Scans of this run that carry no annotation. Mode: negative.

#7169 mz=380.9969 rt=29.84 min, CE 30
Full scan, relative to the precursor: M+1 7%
54.2941:282 60.2427:344 87.8870:358 91.5739:999 91.5790:478 155.5354:373 195.3479:334 240.4555:348

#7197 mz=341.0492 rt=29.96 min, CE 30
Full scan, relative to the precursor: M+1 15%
91.0386:130 181.8960:107 223.0583:307 251.0540:316 267.0486:343 295.0424:369 313.0535:999 314.0575:256

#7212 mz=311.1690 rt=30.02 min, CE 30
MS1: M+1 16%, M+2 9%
84.9452:37 130.9824:40 138.0069:27 158.9773:57 174.9563:46 183.0112:56 227.8151:32 266.8052:31 311.1685:999

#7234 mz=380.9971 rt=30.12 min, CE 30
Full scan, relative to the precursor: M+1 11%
51.6249:249 59.2336:252 91.5756:999 130.7294:294 258.4072:317 327.9301:295 350.5506:307

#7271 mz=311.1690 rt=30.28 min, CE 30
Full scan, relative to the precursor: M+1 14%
69.0024:29 71.0129:31 83.9596:28 152.1056:29 158.9775:68 174.9546:63 183.0104:123 196.7966:38 235.1178:31 311.1686:999

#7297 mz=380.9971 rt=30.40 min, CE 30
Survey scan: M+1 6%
58.0799:755 130.9932:927 146.1286:851 180.9889:966 294.3238:999

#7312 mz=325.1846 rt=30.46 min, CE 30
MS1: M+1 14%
55.9636:34 61.9941:38 176.8720:45 183.0113:94 192.8599:44 279.8562:110 325.1842:999

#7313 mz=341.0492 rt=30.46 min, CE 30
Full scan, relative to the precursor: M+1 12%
91.0383:139 150.9366:141 174.0135:157 207.0618:187 223.0581:298 251.0545:467 267.0487:402 295.0428:497 313.0534:999

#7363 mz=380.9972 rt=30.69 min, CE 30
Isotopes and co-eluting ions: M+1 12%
53.9634:727 59.0564:676 62.0650:677 66.0140:804 174.9555:999

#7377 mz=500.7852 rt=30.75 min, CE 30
79.0929:841 135.0866:993 282.2171:997 352.1156:999

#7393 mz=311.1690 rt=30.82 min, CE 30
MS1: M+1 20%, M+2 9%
57.0815:29 158.9774:53 165.8534:39 174.9550:79 183.0103:59 311.1688:999

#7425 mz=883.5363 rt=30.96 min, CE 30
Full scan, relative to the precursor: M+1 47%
63.8974:133 78.9576:180 152.9937:268 241.0118:575 273.0961:155 281.2475:999 303.2327:553 636.2333:183 883.5358:668

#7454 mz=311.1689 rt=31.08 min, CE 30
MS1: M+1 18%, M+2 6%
92.0945:29 95.9471:34 158.9774:55 174.9551:39 182.1567:33 183.0114:70 210.7794:33 311.1686:999

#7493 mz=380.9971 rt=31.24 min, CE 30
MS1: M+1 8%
57.6149:250 59.0090:266 62.1783:248 62.9167:229 67.5583:272 72.7280:234 78.1779:231 81.8170:263 91.5750:999 94.7985:279 96.6120:277 101.3120:265 110.0907:311 132.3976:322

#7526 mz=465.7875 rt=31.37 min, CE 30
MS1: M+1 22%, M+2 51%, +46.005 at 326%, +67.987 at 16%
62.1208:240 81.1885:226 87.5664:241 91.5736:999 93.3023:233 103.3817:260 123.3645:304 150.7903:241 231.3915:347 279.1106:284

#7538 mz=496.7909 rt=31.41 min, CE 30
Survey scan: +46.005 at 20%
61.9869:999 127.1229:495 162.9311:577 320.3439:537 359.3578:509 432.2236:515 443.6853:543

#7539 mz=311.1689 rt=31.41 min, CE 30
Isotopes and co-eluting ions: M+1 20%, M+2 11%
61.8883:27 83.9452:29 158.9774:51 174.9544:56 183.0110:91 208.1390:32 311.1685:999

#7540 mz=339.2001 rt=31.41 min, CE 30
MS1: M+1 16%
138.0913:48 140.0103:41 149.8664:49 183.0104:93 209.8730:48 339.2000:999

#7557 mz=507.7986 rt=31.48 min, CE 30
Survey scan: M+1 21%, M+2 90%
53.0752:674 69.0240:770 88.8820:778 94.1266:999 160.9522:978 221.7524:889

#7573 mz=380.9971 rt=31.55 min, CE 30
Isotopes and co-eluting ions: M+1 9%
70.0319:794 83.0272:999 180.9874:978 277.1257:964 307.0423:978

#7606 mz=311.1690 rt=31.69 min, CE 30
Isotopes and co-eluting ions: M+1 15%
108.8847:32 174.9548:55 183.0106:63 311.1685:999

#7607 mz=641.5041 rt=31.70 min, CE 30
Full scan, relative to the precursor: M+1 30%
61.9165:66 74.9953:61 124.0155:999 403.1573:88 621.0446:83 641.5048:499

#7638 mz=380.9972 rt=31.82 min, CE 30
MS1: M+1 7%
55.4364:519 74.5119:532 91.5725:999 91.5775:951 147.6429:540 195.6961:557 195.7145:602 198.0085:580 217.0841:535 226.6472:722 380.9953:851

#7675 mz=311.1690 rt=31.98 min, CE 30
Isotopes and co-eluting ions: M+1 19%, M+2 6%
56.9593:23 113.0367:28 130.9827:35 174.9547:49 183.0110:99 311.1687:999

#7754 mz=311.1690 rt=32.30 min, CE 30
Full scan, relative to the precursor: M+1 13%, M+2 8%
158.9781:49 159.8634:45 166.7966:36 174.9544:53 179.0551:42 183.0110:120 311.1690:999

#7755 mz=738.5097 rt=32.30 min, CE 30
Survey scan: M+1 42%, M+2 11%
140.0105:39 152.8093:33 183.9104:33 224.2578:36 279.2328:999 280.2368:147

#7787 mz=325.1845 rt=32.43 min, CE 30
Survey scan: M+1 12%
72.2703:35 82.6323:35 91.5718:81 91.5774:70 101.7222:38 115.4599:41 183.0107:51 279.8579:132 325.1842:999

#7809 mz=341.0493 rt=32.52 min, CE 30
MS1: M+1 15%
102.8822:122 139.1013:138 223.0585:210 249.0671:167 251.0532:392 267.0482:444 295.0426:547 313.0544:999

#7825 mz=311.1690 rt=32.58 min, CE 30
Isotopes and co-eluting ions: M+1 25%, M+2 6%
62.0951:30 103.0429:39 183.0110:147 311.1688:999

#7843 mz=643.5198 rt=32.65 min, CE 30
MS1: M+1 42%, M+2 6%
78.9577:36 124.0156:999 588.4100:41 595.5930:43 643.5179:418

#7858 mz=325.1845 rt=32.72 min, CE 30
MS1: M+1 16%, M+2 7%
127.1201:37 183.0114:113 219.8697:38 248.9236:35 279.8563:67 311.0554:38 325.1840:999

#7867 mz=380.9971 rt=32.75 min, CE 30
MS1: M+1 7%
54.0922:350 63.7938:371 64.5174:424 82.6610:384 91.5727:953 91.5782:999 93.1836:460 147.7022:482 170.1414:478 180.9879:539 185.2496:441 369.9830:467

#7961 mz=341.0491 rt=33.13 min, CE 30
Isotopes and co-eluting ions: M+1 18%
101.1379:152 119.0119:161 187.9717:152 207.1153:151 223.0589:327 249.0656:202 251.0521:390 267.0480:599 295.0440:746 313.0534:999 329.9583:242

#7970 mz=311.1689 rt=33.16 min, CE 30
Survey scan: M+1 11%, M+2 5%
51.0569:25 62.0773:32 112.0890:33 124.8442:36 166.8320:30 174.9557:37 183.0108:76 311.1686:999

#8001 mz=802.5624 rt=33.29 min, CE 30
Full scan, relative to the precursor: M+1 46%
82.0745:405 85.0227:485 174.8051:529 243.0728:540 255.2325:999 279.2318:710 619.7688:657 724.2095:590

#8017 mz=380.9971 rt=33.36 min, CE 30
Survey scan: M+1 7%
51.8763:354 52.3508:473 57.4046:344 59.1589:382 67.8733:360 70.4643:468 75.7352:376 77.3856:407 85.1758:483 91.5730:999 91.5783:996 102.4647:459 109.7594:400 115.9375:473 162.9955:463 380.9980:620

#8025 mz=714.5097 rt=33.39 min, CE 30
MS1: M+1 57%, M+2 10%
153.1375:57 246.2777:57 253.2172:999 254.2202:97 281.2480:387 714.5109:86

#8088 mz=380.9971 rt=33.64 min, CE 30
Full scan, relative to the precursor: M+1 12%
53.6360:311 67.5857:332 70.7073:365 91.5766:999 298.9300:376

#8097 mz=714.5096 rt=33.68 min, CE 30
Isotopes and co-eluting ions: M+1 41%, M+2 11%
68.0486:38 123.0013:45 140.0102:64 184.8267:42 216.9951:41 253.2169:121 255.2078:73 255.2329:999 256.2361:151 279.2327:605 280.2368:84 588.4223:49 668.8317:46 714.5080:147

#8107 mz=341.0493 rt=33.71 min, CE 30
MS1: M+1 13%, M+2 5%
56.0156:122 67.8795:153 100.1354:154 137.8605:162 223.0581:304 239.0525:186 251.0541:692 267.0479:494 295.0427:530 297.9472:157 313.0539:999 314.0531:162

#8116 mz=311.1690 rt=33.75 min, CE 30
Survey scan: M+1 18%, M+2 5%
146.9601:51 158.9767:64 183.0109:89 191.1792:44 195.7999:39 289.7568:39 311.1686:999

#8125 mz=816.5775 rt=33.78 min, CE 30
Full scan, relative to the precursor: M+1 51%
93.1163:323 110.1396:287 155.9374:288 184.1143:348 269.2487:999 279.2340:507 540.9126:380 713.9124:385 785.7104:398

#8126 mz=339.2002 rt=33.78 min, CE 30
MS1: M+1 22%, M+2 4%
84.9118:62 112.0140:57 301.7685:62 339.2002:999

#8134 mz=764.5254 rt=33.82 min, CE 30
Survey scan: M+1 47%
64.8867:111 148.8515:119 157.2050:130 241.1285:136 259.2443:151 281.2492:997 303.2336:999 304.2378:278 357.9089:146 372.6505:132 411.4936:172 656.3738:153 764.5334:222

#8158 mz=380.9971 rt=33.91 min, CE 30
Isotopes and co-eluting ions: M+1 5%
52.0329:651 56.0550:629 74.9159:743 85.9505:764 266.2394:777 266.8853:999 381.0001:887

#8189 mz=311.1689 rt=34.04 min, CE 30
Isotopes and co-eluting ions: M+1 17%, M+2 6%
56.9675:30 106.0824:36 143.1403:44 183.0109:67 196.0067:41 225.0324:46 311.1685:999

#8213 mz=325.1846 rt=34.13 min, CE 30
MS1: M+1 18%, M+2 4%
61.0559:31 125.9224:45 183.0111:37 279.8575:90 325.1846:999

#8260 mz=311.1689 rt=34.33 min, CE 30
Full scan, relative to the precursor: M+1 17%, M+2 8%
127.1372:37 140.0687:37 158.9773:50 158.9954:38 163.8046:37 174.9540:43 183.0113:46 311.1686:999

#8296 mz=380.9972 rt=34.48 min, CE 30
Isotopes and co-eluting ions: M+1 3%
63.8837:721 158.0757:979 174.9539:930 179.0000:999 254.9861:962

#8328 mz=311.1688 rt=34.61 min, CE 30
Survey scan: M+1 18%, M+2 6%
55.8954:40 79.0251:41 94.9423:42 95.9180:41 183.0110:75 244.0068:41 311.1687:999

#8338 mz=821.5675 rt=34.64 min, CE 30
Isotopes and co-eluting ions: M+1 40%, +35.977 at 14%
61.9871:999 78.8746:105 163.1560:111 200.0797:121 505.5083:143

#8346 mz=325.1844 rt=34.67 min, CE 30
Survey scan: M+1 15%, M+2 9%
79.8942:57 183.0104:101 200.2570:60 271.7291:58 325.1841:999

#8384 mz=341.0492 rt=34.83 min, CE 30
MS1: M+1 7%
91.0389:330 166.0109:255 207.0620:390 223.0583:607 238.8578:299 251.0531:794 267.0484:833 295.0439:710 313.0542:999

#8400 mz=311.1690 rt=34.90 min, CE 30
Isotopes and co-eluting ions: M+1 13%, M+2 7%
74.0631:27 104.9019:35 111.9642:32 183.0106:82 311.1689:999

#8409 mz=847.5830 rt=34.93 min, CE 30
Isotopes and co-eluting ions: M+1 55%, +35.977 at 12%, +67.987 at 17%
61.9870:999 260.2129:176 281.2490:175 282.8062:187 525.5800:181 532.3165:172 694.4233:206 799.2422:190

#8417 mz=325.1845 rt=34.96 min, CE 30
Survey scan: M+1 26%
77.0616:48 169.9235:55 263.1471:54 271.2242:55 325.1846:999

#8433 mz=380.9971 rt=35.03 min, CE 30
50.0608:640 106.0607:863 131.1069:815 329.9198:999

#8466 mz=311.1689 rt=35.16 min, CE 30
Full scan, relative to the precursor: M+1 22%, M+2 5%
158.9771:61 174.9549:60 183.0111:67 198.9654:33 240.7528:47 297.8976:36 311.1688:999

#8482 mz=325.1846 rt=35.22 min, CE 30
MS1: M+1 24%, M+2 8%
65.0627:40 131.8582:41 178.1863:40 183.0110:55 214.8896:42 279.8569:124 325.1845:999

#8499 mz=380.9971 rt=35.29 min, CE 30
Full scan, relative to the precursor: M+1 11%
60.0081:629 68.9233:619 97.1008:653 136.9324:664 161.1562:759 287.3198:999 301.3116:801 307.0181:782 314.8696:813

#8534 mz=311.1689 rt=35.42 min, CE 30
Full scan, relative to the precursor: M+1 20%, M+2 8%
98.1378:39 118.0530:37 174.9539:37 183.0115:94 311.1688:999

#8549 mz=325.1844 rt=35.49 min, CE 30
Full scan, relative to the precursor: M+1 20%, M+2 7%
82.0055:37 134.0552:41 134.9080:44 148.9618:40 183.0108:93 197.8587:47 279.8549:57 325.1844:999

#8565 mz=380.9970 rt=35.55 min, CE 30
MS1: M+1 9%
92.0855:804 206.1652:999 265.9461:863 380.9954:945

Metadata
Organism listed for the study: Reticulitermes speratus
MS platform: Q Exactive
Sample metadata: tissue: King food; isolate: KF_MT552; organism: Reticulitermes speratus
